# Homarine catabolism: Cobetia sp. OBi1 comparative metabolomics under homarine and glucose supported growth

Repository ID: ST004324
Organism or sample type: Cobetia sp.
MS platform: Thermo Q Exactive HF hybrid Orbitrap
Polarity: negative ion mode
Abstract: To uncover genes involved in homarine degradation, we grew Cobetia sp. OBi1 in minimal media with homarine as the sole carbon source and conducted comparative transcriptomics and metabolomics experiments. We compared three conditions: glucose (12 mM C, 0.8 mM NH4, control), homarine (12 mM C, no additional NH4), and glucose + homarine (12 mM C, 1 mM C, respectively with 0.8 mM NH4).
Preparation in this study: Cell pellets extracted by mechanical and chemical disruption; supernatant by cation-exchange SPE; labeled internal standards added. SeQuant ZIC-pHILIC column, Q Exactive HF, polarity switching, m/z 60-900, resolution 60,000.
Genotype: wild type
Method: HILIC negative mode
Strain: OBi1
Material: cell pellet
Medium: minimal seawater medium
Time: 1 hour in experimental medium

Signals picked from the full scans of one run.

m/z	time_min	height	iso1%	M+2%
197.807	8.86	8.4e4	-	-
195.810	8.86	7.7e4	-	-
364.889	8.86	7.5e4	-	-
199.805	8.86	4.0e4	-	-
275.935	8.86	3.8e4	-	-
116.003	8.86	3.4e4	-	-
129.029	8.86	3.2e4	-	-
92.024	8.88	2.2e5	-	-
125.035	8.88	1.7e5	-	-
76.987	8.88	7.3e4	-	-
69.008	8.88	5.7e4	-	-
172.028	8.88	4.2e4	-	-
329.923	8.90	1.5e5	-	-
96.921	8.90	1.2e5	-	-
161.012	8.90	5.4e4	-	-
194.803	8.91	5.5e4	-	-
333.916	8.91	4.8e4	-	-
390.886	8.93	6.4e4	-	-
289.909	8.93	4.0e4	-	-
162.838	8.93	3.9e4	-	-
128.998	8.95	1.8e5	-	-
197.021	8.95	3.2e4	-	-
96.722	8.95	3.1e4	-	-
251.077	8.96	1.1e5	-	-
114.935	9.00	1.7e5	-	-
276.932	9.00	1.3e5	-	-
128.891	9.00	1.2e5	-	-
114.055	9.01	1.4e5	-	-
96.921	9.01	1.3e5	-	-
249.098	9.01	1.0e5	-	-
96.951	9.01	7.3e4	-	-
247.061	9.01	4.9e4	-	-
475.176	9.01	4.9e4	-	-
187.037	9.01	3.3e4	-	-
174.077	9.01	3.2e4	-	-
65.013	9.03	2.0e5	-	-
406.902	9.03	3.3e4	-	-
232.924	9.04	2.9e5	-	-
121.099	9.04	6.3e4	-	-
187.061	9.04	3.4e4	-	-
127.075	9.04	3.2e4	-	-
474.173	9.06	2.1e5	-	-
98.947	9.06	3.1e4	-	-
412.091	9.08	1.2e5	15	62
386.103	9.08	5.9e4	-	-
93.019	9.08	4.0e4	-	-
601.153	9.09	4.1e4	-	-
97.019	9.09	3.5e4	-	-
105.018	9.11	1.9e5	-	-
187.097	9.12	9.8e4	-	-
96.985	9.12	8.2e4	-	-
99.019	9.12	5.2e4	-	-
155.026	9.12	5.1e4	-	-
196.801	9.12	4.1e4	-	-
419.073	9.12	3.4e4	-	-
606.138	9.12	3.4e4	-	-
366.886	9.12	3.2e4	-	-
321.062	9.14	9.3e4	-	-
324.050	9.14	8.5e4	-	-
216.087	9.14	7.2e4	-	-
677.286	9.14	6.3e4	-	-
116.003	9.14	5.0e4	-	-
641.310	9.14	3.5e4	-	-
417.076	9.16	5.7e4	-	-
216.042	9.17	3.3e4	-	-
132.885	9.19	5.8e4	-	-
286.073	9.19	4.2e4	-	-
325.043	9.20	2.4e5	15	-
283.088	9.20	2.3e5	-	-
180.066	9.20	1.2e5	-	-
150.041	9.20	1.1e5	-	-
214.081	9.20	5.8e4	-	-
322.049	9.20	4.4e4	-	-
376.118	9.20	3.3e4	-	-
96.921	9.24	1.2e5	-	-
96.722	9.27	4.3e4	-	-
171.029	9.27	4.2e4	-	-
455.098	9.30	3.4e4	-	-
122.035	9.33	1.1e5	-	-
66.009	9.33	9.0e4	-	-
108.019	9.33	5.8e4	-	-
172.028	9.33	5.7e4	-	-
69.008	9.33	4.2e4	-	-
104.024	9.33	3.8e4	-	-
145.051	9.34	2.3e5	-	-
92.024	9.34	2.2e5	-	-
130.040	9.34	1.8e5	-	-
131.035	9.34	1.5e5	-	-
65.013	9.34	1.5e5	-	-
204.087	9.34	1.4e5	-	-
148.051	9.34	1.3e5	-	-
157.051	9.34	1.2e5	-	-
163.062	9.34	1.2e5	-	-
186.078	9.34	1.1e5	-	-
107.024	9.34	9.0e4	-	-
147.067	9.34	6.4e4	-	-
198.078	9.34	5.4e4	-	-
96.056	9.34	4.8e4	-	-
177.078	9.34	4.3e4	-	-
121.040	9.34	4.1e4	-	-
